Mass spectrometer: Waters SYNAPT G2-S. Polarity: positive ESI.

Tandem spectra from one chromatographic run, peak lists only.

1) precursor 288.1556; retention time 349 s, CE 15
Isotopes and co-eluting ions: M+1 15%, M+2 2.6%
w, 0-15% | 186.057, 205.088, 271.075, 130.050
m, 15-50% | 131.023, 144.048, 229.094, 144.067, 116.037, 145.070, 130.021, 188.778, 171.004, 122.010, 152.074, 149.087, 117.047, 122.077, 130.040, 144.075, 143.051
s, 50-100% | 288.155

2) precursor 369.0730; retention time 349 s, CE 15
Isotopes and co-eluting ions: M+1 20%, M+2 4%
m, 15-50% | 138.978, 193.079, 260.868, 324.013, 159.085, 171.989, 199.960, 266.029, 283.023, 105.047, 192.974, 312.089, 130.039, 134.066, 310.087, 160.970, 229.920
s, 50-100% | 123.981, 272.985, 147.087, 195.094, 312.101

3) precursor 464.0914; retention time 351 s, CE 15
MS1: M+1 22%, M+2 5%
w, 0-15% | 289.101, 204.030, 171.008, 115.030, 143.019, 188.006, 175.038, 160.018, 464.092, 161.024
m, 15-50% | 137.031
s, 50-100% | 203.027, 288.098

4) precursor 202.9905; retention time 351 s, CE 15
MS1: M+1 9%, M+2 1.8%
w, 0-15% | 163.021, 103.033, 164.030, 141.039, 162.020, 109.975, 128.034, 119.023, 127.025, 175.004, 105.047, 191.044, 200.211, 148.014, 142.046, 175.027, 157.996, 133.074
m, 15-50% | 202.988, 131.022, 195.995
s, 50-100% | 147.013

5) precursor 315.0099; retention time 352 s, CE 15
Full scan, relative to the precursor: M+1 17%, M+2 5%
m, 15-50% | 141.039, 249.109, 147.087, 211.103, 285.125, 198.098, 144.060, 197.087, 199.107, 187.025, 309.032, 256.096, 272.076, 145.067, 185.060, 259.041, 159.056, 291.919
s, 50-100% | 159.083, 143.055, 233.019, 155.052

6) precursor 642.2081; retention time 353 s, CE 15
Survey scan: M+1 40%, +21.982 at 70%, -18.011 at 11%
m, 15-50% | 269.039, 331.953, 380.046, 600.075, 583.059
s, 50-100% | 452.096, 600.757, 341.077, 429.031, 510.311, 444.086, 310.068, 341.067, 229.049, 386.074, 485.079, 173.933, 476.086, 410.064, 350.039, 339.974, 377.093

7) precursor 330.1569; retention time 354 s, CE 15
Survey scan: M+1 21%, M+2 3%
w, 0-15% | 105.048, 144.071, 110.082, 171.080, 157.068, 129.042, 128.033, 107.063, 133.073, 155.053, 143.055, 119.061, 141.039, 145.069, 189.088, 133.036, 131.058, 169.065, 147.085
m, 15-50% | 127.084
s, 50-100% | 109.078, 330.156

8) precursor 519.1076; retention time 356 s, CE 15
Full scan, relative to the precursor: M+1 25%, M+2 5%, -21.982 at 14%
m, 15-50% | 377.972, 130.012, 345.106, 284.050, 343.109, 500.049, 139.977, 296.097, 180.050, 347.085, 332.088, 246.054, 181.052, 251.180, 216.997, 267.093, 111.989, 249.989, 503.176, 372.124, 345.061
s, 50-100% | 343.085

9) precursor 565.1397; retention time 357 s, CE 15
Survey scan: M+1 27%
w, 0-15% | 389.113, 359.970, 312.979, 372.979, 355.983, 391.011, 340.959, 388.982, 389.975, 202.026, 330.983, 326.952, 461.001, 180.050, 389.055, 391.054, 391.129
m, 15-50% | 358.969, 390.010, 389.014, 373.987
s, 50-100% | 389.006

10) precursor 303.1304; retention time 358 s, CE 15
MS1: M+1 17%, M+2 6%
w, 0-15% | 181.051, 174.038, 110.066, 106.034, 132.040, 131.034, 146.055, 245.999, 162.042, 134.058, 246.009, 136.070, 145.021, 156.055, 160.029, 122.059, 109.051, 130.029
m, 15-50% | 120.045, 121.053, 138.050
s, 50-100% | 180.048

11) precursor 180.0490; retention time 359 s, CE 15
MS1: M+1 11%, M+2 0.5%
w, 0-15% | 155.040, 102.963, 153.027, 113.969, 107.036, 107.041, 110.064, 138.048, 163.801, 148.970, 166.854, 127.018, 166.050, 170.181, 102.100, 162.042, 120.014
m, 15-50% | 121.054, 180.050, 117.132, 106.036
s, 50-100% | 120.046

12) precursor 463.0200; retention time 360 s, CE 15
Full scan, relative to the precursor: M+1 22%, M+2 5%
w, 0-15% | 288.042, 288.073, 141.061, 207.055, 319.020, 294.062, 420.070, 304.983, 157.056, 158.997, 145.033, 199.970, 236.083, 114.031, 124.968, 165.021, 426.722, 436.020, 231.950, 271.964
m, 15-50% | 463.022
s, 50-100% | 287.041
